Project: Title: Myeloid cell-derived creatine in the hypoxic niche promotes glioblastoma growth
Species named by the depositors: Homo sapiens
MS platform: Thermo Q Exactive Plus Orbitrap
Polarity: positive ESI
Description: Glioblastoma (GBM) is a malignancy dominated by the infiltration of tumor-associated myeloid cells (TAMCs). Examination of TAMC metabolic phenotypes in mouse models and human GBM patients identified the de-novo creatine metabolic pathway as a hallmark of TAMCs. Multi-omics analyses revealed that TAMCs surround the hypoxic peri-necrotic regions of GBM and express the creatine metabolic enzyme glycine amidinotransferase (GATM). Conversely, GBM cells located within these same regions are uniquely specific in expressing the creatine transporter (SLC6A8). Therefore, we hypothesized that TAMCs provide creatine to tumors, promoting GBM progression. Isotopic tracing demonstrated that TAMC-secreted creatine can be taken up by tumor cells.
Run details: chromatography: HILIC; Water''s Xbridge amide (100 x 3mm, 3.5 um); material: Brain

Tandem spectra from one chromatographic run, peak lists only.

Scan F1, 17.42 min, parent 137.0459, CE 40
54.0017,3 137.0458,100

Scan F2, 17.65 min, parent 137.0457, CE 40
51.9824,2 53.9466,3 94.0405,4 109.0766,3 137.0458,100

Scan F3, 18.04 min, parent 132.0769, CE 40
69.0700,5 86.0964,100

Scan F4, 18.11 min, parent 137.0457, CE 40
137.0458,100 137.0727,3 137.0809,5 137.1072,33

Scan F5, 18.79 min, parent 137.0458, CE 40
55.0582,2 65.9700,2 137.0458,100

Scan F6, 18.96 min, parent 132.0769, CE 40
69.0700,4 86.0964,100
